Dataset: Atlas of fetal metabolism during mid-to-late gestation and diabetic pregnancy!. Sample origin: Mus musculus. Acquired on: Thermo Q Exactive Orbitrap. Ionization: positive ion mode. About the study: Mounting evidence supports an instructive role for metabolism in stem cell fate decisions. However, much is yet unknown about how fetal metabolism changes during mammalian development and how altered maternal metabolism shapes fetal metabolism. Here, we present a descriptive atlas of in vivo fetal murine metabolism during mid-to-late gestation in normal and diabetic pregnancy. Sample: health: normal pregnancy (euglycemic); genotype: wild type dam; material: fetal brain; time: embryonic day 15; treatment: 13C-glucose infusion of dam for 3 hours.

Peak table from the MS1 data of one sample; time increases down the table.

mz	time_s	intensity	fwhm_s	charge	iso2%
312.1289	188	9.8e4	42	-	-
220.0279	188	7.7e4	61	-	-
220.0749	188	5.2e4	23	-	-
206.0475	188	3.9e4	80	-	-
212.0547	188	3.6e4	19	-	-
377.1439	188	2.8e4	48	-	-
220.0927	188	2.4e4	26	-	-
279.1329	188	1.7e4	61	-	-
434.0366	188	1.7e4	83	-	-
159.0759	188	1.6e4	93	-	-
415.2096	188	1.3e4	96	-	-
144.9270	188	1.3e4	45	-	-
227.1995	188	1.1e4	51	-	-
165.0857	191	5.2e4	48	-	-
180.0868	191	1.5e4	51	-	-
73.0652	191	1.4e4	77	-	-
174.1272	191	1.2e4	80	-	-
279.0923	191	9.7e3	32	-	-
220.1530	195	1.7e5	45	1	-
220.0844	195	1.4e5	16	-	-
453.1858	195	1.1e5	42	1	-
220.1280	195	1.1e5	26	-	-
212.0635	195	8.0e4	22	-	-
264.0807	195	4.0e4	38	-	-
346.0719	195	3.2e4	42	-	-
220.0996	195	3.2e4	54	-	-
220.1390	195	2.4e4	26	-	-
236.1119	195	1.7e4	87	-	-
193.0013	195	1.3e4	68	-	-
391.9592	195	1.2e4	52	-	-
227.2110	195	1.1e4	48	-	-
222.1210	198	1.9e5	51	-	-
246.1134	198	1.3e5	51	-	-
324.1834	198	4.6e4	48	-	-
276.1947	198	4.3e4	157	-	-
113.0345	198	4.3e4	39	-	-
220.1610	198	4.1e4	29	-	-
98.0232	198	3.3e4	48	-	-
261.0275	198	2.3e4	48	-	-
164.0913	198	1.8e4	67	-	-
242.1391	198	1.5e4	42	-	-
262.1427	198	1.3e4	45	-	-
313.1328	198	1.3e4	32	-	-
274.1639	198	1.2e4	45	-	-
191.1021	198	1.1e4	29	-	-
248.1120	198	1.1e4	38	-	-
258.0728	201	1.7e5	45	1	7
220.0805	201	1.6e5	55	1	-
220.1501	201	1.1e5	48	1	-
221.1146	201	6.4e4	51	-	-
150.1120	201	6.1e4	48	-	-
245.1172	201	3.3e4	48	-	-
316.1492	201	1.4e4	39	-	-
84.0811	201	1.1e4	42	-	-
231.1150	201	1.1e4	22	-	-
220.1060	204	1.5e5	51	-	-
220.2042	204	1.2e5	51	1	-
217.0816	204	4.5e4	58	1	-
74.0605	204	3.2e4	55	-	-
220.1347	204	3.0e4	55	-	-
122.0599	204	1.4e4	51	-	-
274.2728	204	1.3e4	42	-	-
271.1129	204	1.2e4	29	-	-
461.2086	207	1.8e5	39	1	-
281.2939	207	5.7e4	51	1	-
479.1901	207	3.1e4	45	-	-
305.1230	207	2.2e4	48	-	-
265.1747	207	2.0e4	48	-	-
427.1532	207	1.9e4	45	-	-
247.1171	207	1.4e4	32	-	-
269.0997	207	1.4e4	16	-	-
240.1696	207	1.4e4	45	-	-
95.0606	207	1.3e4	22	-	-
272.1490	207	1.2e4	29	-	-
277.0938	207	1.1e4	26	-	-
220.1083	211	1.8e5	45	-	-
220.0321	211	1.4e5	35	-	-
184.0962	211	1.3e5	58	1	-
245.0944	211	1.2e5	51	1	-
90.0553	211	9.0e4	38	-	-
220.1027	211	5.5e4	48	-	-
235.1168	211	3.0e4	200	-	-
257.1119	211	2.8e4	39	-	-
131.1063	211	2.2e4	141	-	-
223.1241	211	2.2e4	45	-	-
346.1595	211	1.7e4	51	-	-
175.1072	211	1.7e4	80	-	-
225.1223	211	1.5e4	32	-	-
238.1793	211	1.5e4	93	-	-
229.1983	211	1.4e4	35	-	-
477.2172	211	1.3e4	16	-	-
469.1941	211	1.3e4	29	-	-
396.9145	211	1.2e4	23	-	-
177.0540	211	9.4e3	32	-	-
324.0902	214	9.2e4	48	-	-
182.0555	214	7.4e4	38	-	-
390.2218	214	4.3e4	48	-	-
135.0752	214	4.1e4	38	-	-
220.0959	214	2.8e4	35	-	-
173.0916	214	1.7e4	113	-	-
227.1016	214	1.4e4	100	-	-
314.0903	214	1.4e4	38	-	-
114.0548	217	1.9e5	13	-	-
245.1485	217	1.6e5	64	1	-
192.0860	217	1.6e5	38	1	-
171.0758	217	1.2e5	45	-	-
242.1119	217	6.8e4	41	-	-
126.0659	217	3.5e4	48	-	-
182.0476	217	3.1e4	41	-	-
154.9897	217	2.9e4	90	-	-
234.9814	217	2.7e4	35	-	-
225.1339	217	1.6e4	106	-	-
405.1979	217	1.5e4	87	-	-
257.1678	217	1.5e4	90	-	-
256.1169	217	1.5e4	42	-	-
270.1800	217	1.3e4	48	-	-
267.0764	217	1.3e4	29	-	-
288.1428	217	1.2e4	32	-	-
178.1068	217	9.1e3	16	-	-
218.1017	220	5.1e4	48	-	-
126.0217	220	2.9e4	35	-	-
139.0419	220	2.8e4	26	-	-
137.0578	220	2.2e4	55	-	-
355.1708	220	1.9e4	19	-	-
136.0783	220	1.5e4	26	-	-
267.0966	220	1.5e4	29	-	-
213.0515	220	1.3e4	13	-	-
255.1440	220	1.2e4	29	-	-
99.0554	220	1.1e4	68	-	-
276.1255	220	8.8e3	22	-	-
200.0912	224	5.6e4	41	-	-
190.0139	224	5.1e4	32	-	-
195.0960	224	4.7e4	35	-	-
185.0586	224	4.7e4	29	-	-
342.2007	224	4.5e4	141	-	-
211.9957	224	4.1e4	35	-	-
258.1691	224	3.8e4	16	-	-
401.1004	224	3.6e4	29	-	-
271.0915	224	1.8e4	35	-	-
446.0682	224	1.6e4	48	-	-
124.0390	224	1.5e4	83	-	-
297.1438	224	1.2e4	25	-	-
169.0854	224	1.1e4	38	-	-
333.1753	227	9.3e4	19	-	-
215.1384	227	9.1e4	22	-	-
210.1331	227	5.1e4	35	-	-
228.2677	227	4.6e4	42	-	-
186.0754	227	3.6e4	45	-	-
212.0536	227	2.4e4	16	-	-
170.0385	227	2.0e4	35	-	-
214.0680	227	1.9e4	41	-	-
246.1440	227	1.9e4	54	-	-
416.0263	227	1.5e4	77	-	-
136.0440	227	1.1e4	19	-	-
297.1585	227	1.1e4	29	-	-
220.1441	230	1.2e5	45	1	-
115.0631	230	6.0e4	35	-	-
192.0682	230	4.1e4	19	-	-
115.0865	230	4.0e4	16	-	-
152.0562	230	3.6e4	35	-	-
114.0620	230	2.9e4	29	-	-
302.3040	230	2.8e4	22	-	-
253.0921	230	2.1e4	38	-	-
300.2883	230	1.8e4	19	-	-
252.0890	230	1.6e4	35	-	-
169.0353	230	1.5e4	28	-	-
347.1482	230	1.4e4	16	-	-
325.1525	233	8.6e4	29	-	-
413.1220	233	7.1e4	45	-	-
166.1060	233	6.2e4	19	-	-
146.1171	233	5.7e4	32	-	-
103.0541	233	4.6e4	13	-	-
227.1240	233	3.9e4	25	-	-
136.0478	233	3.6e4	29	-	-
128.0704	233	2.9e4	140	-	-
262.1922	233	2.0e4	32	-	-
423.0822	233	2.0e4	32	-	-
156.0649	233	1.9e4	61	-	-
205.1178	233	1.6e4	42	-	-
371.1657	233	1.6e4	16	-	-
194.0931	233	1.4e4	29	-	-
158.1382	233	1.4e4	13	-	-
385.1952	236	1.8e5	25	1	-
166.0915	236	1.1e5	26	-	-
114.0333	236	5.9e4	22	-	-
152.0372	236	4.6e4	42	-	-
114.0689	236	3.8e4	29	-	-
212.1730	236	3.7e4	19	-	-
329.0036	236	3.2e4	220	-	-
410.1725	236	2.8e4	22	-	-
277.1827	236	2.3e4	77	-	-
339.1394	236	2.0e4	16	-	-
489.1684	236	1.8e4	16	-	-
294.1533	236	1.5e4	22	-	-
331.1635	239	1.8e5	16	-	-
229.1537	239	1.5e5	45	1	-
404.2163	239	1.4e5	26	1	11
212.1267	239	1.3e5	48	-	-
103.0543	239	9.5e4	16	-	-
188.0674	239	8.6e4	22	-	-
149.0593	239	8.5e4	22	-	-
210.0496	239	8.4e4	26	-	-
131.0488	239	5.6e4	22	-	-
118.0650	239	5.4e4	26	-	-
174.0754	239	5.2e4	61	-	-
190.0857	239	5.2e4	22	-	-
149.0803	239	4.2e4	35	-	-
326.1445	239	3.8e4	35	-	-
114.0703	239	3.4e4	32	-	-
212.1362	239	3.1e4	55	-	-
333.1098	239	3.1e4	19	-	-
355.0918	239	3.1e4	22	-	-
114.0991	239	3.0e4	32	-	-
193.1329	239	2.9e4	135	-	-
180.0321	239	2.7e4	29	-	-
548.2943	239	2.7e4	22	-	-
77.0383	239	2.5e4	19	-	-
244.0625	239	2.3e4	29	-	-
208.0633	239	2.2e4	32	-	-
278.1860	239	2.2e4	42	-	-
107.0491	239	2.2e4	16	-	-
383.1796	239	2.1e4	22	-	-
114.0731	239	1.6e4	22	-	-
517.2004	239	1.6e4	16	-	-
254.1224	239	1.5e4	25	-	-
224.1272	239	1.4e4	103	-	-
212.0860	243	1.1e5	138	-	-
167.0830	243	1.1e5	22	-	-
181.0521	243	8.6e4	32	-	-
332.1681	243	7.1e4	19	-	-
382.1987	243	5.7e4	101	-	-
212.0733	243	5.2e4	38	-	-
227.1380	243	5.1e4	42	-	-
336.1905	243	4.1e4	26	-	-
207.1123	243	3.6e4	22	-	-
472.1794	243	3.5e4	16	-	-
138.0545	243	2.9e4	32	-	-
91.0538	243	2.6e4	19	-	-
203.1020	243	2.4e4	100	-	-
212.0778	243	2.3e4	131	-	-
269.1484	243	2.0e4	16	-	-
170.0918	243	2.0e4	35	-	-
120.1158	243	2.0e4	19	-	-
346.1303	243	1.8e4	19	-	-
290.2677	243	1.8e4	138	-	-
421.1356	243	1.7e4	19	-	-
113.0597	243	1.0e4	22	-	-
166.0302	246	1.7e5	19	1	-
228.2313	246	1.6e5	45	1	-
166.1064	246	1.4e5	16	1	-
166.1114	246	9.7e4	19	-	-
184.1172	246	8.7e4	26	-	-
478.1447	246	8.3e4	36	1	-
215.0936	246	5.4e4	148	-	-
212.1177	246	3.8e4	16	-	-
352.1222	246	2.8e4	45	-	-
267.0575	246	2.3e4	29	-	-
454.1175	246	2.0e4	19	-	-
248.0630	246	2.0e4	29	-	-
437.1678	246	2.0e4	22	-	-
114.0819	246	1.8e4	25	-	-
374.1039	246	1.6e4	35	-	-
414.1249	246	1.5e4	42	-	-
243.1363	246	1.4e4	13	-	-
239.1016	246	1.2e4	22	-	-
212.0595	249	1.2e5	55	-	-
212.1765	249	1.0e5	38	-	-
245.0758	249	8.7e4	29	-	-
113.0345	249	7.2e4	29	-	-
258.0800	249	5.8e4	26	-	-
212.1078	249	4.1e4	48	-	-
302.1584	249	3.0e4	13	-	-
329.0829	249	3.0e4	26	-	-
269.0732	249	2.9e4	29	-	-
247.0913	249	2.6e4	26	-	-
365.2054	249	2.3e4	125	-	-
164.0736	249	2.1e4	29	-	-
150.0757	249	2.0e4	29	-	-
167.0366	249	1.9e4	23	-	-
301.1381	249	1.9e4	16	-	-
201.1228	249	1.7e4	29	-	-
169.1330	249	1.6e4	103	-	-
624.2082	249	1.5e4	32	-	-
171.0871	249	1.4e4	45	-	-
320.0952	249	1.4e4	26	-	-
158.0807	252	1.1e5	39	-	-
176.0911	252	6.8e4	74	-	-
189.0726	252	5.6e4	29	-	-
252.1239	252	5.2e4	23	-	-
159.0621	252	4.3e4	20	-	-
330.0582	252	3.8e4	29	-	-
194.0475	252	2.7e4	39	-	-
101.0598	252	2.6e4	20	-	-
289.0394	252	2.4e4	13	-	-
139.0974	252	2.3e4	13	-	-
164.0369	252	2.0e4	26	-	-
281.1390	252	1.7e4	13	-	-
317.1526	252	1.4e4	51	-	-
143.1175	252	1.3e4	16	-	-
119.0701	255	8.0e4	26	-	-
250.1036	255	6.0e4	19	-	-
137.0387	255	3.8e4	19	-	-
601.3312	255	3.0e4	42	-	-
254.1390	255	2.8e4	23	-	-
255.1332	255	2.3e4	19	-	-
178.0350	255	1.4e4	20	-	-
212.0838	259	1.2e5	145	-	-
137.0622	259	1.0e5	16	-	-
148.0962	259	9.2e4	32	-	-
137.0022	259	9.1e4	23	-	-
137.0399	259	8.9e4	23	-	-
137.0409	259	5.8e4	13	-	-
154.0718	259	5.6e4	23	-	-
231.1070	259	4.6e4	32	-	-
232.1282	259	3.4e4	36	-	-
253.1281	259	2.7e4	29	-	-
362.1188	259	2.6e4	26	-	-
184.0578	259	2.5e4	58	-	-
480.1604	259	1.5e4	26	-	-
227.1131	259	1.4e4	13	-	-
104.0821	259	1.3e4	102	-	-
138.0425	262	1.5e5	26	-	-
200.2367	262	1.3e5	39	1	-
212.1114	262	1.0e5	19	-	-
213.0935	262	7.8e4	151	-	-
268.1740	262	5.1e4	16	-	-
129.1021	262	4.6e4	16	-	-
132.0900	262	4.5e4	41	-	-
324.1275	262	4.2e4	39	-	-
350.1428	262	3.4e4	20	-	-
438.1947	262	2.5e4	13	-	-
275.1587	262	2.2e4	26	-	-
113.0539	262	1.6e4	19	-	-
132.0960	265	2.0e5	19	-	-
132.1407	265	1.9e5	19	-	-
222.1067	265	1.9e5	32	1	19
186.0866	265	1.3e5	32	-	-
220.0999	265	1.2e5	29	-	-
221.1032	265	1.1e5	32	-	-
212.1035	265	7.4e4	80	-	-
137.0508	265	7.3e4	29	-	-
132.0942	265	6.5e4	32	-	-
168.0761	265	6.2e4	32	-	-
137.0645	265	5.2e4	26	-	-
137.0497	265	5.1e4	20	-	-
132.1097	265	4.0e4	48	-	-
161.0915	265	4.0e4	22	-	-
233.1122	265	3.9e4	41	-	-
144.0821	265	3.6e4	26	-	-
136.0753	265	3.3e4	22	-	-
351.1936	265	2.6e4	19	-	-
200.1275	265	2.6e4	54	-	-
137.0672	265	2.5e4	16	-	-
144.1473	265	2.5e4	29	-	-
298.1844	265	2.5e4	29	-	-
144.0552	265	2.4e4	19	-	-
322.1593	265	2.4e4	22	-	-
215.1020	265	2.2e4	106	-	-
137.0235	265	2.1e4	16	-	-
119.0351	265	1.9e4	26	-	-
256.0957	265	1.5e4	16	-	-
110.0713	265	1.5e4	112	-	-
165.0856	268	1.3e5	26	-	-
345.1290	268	1.0e5	22	1	-
85.0277	268	1.0e5	16	-	-
192.0647	268	9.6e4	26	-	-
307.1498	268	9.3e4	32	-	-
241.1113	268	7.1e4	35	-	-
350.1904	268	6.5e4	29	-	-
206.0489	268	6.3e4	32	-	-
273.0830	268	6.2e4	29	-	-
136.0211	268	6.0e4	190	-	-
299.1167	268	5.0e4	48	-	-
173.1278	268	4.8e4	32	-	-
269.1360	268	4.1e4	29	-	-
420.1779	268	4.1e4	22	-	-
364.1345	268	3.8e4	26	-	-
352.1971	268	3.2e4	32	-	-
137.0886	268	3.1e4	29	-	-
221.0910	268	3.0e4	26	-	-
176.0652	268	2.9e4	38	-	-
197.1124	268	2.8e4	16	-	-
268.0909	268	2.1e4	16	-	-
175.9982	268	2.1e4	22	-	-
373.1619	268	2.1e4	13	-	-
218.0708	268	2.0e4	19	-	-
137.0357	268	1.8e4	16	-	-
259.1107	268	1.7e4	13	-	-
268.1898	268	1.6e4	19	-	-
370.2320	272	1.8e5	38	1	-
295.0649	272	1.7e5	29	1	-
130.0495	272	1.4e5	47	-	-
231.0731	272	9.9e4	32	-	-
204.1434	272	9.4e4	19	-	-
198.0866	272	8.4e4	32	-	-
132.1082	272	8.1e4	41	-	-
267.1327	272	6.8e4	36	-	-
197.0775	272	5.9e4	22	-	-
244.0885	272	4.9e4	29	-	-
144.1214	272	3.3e4	19	-	-
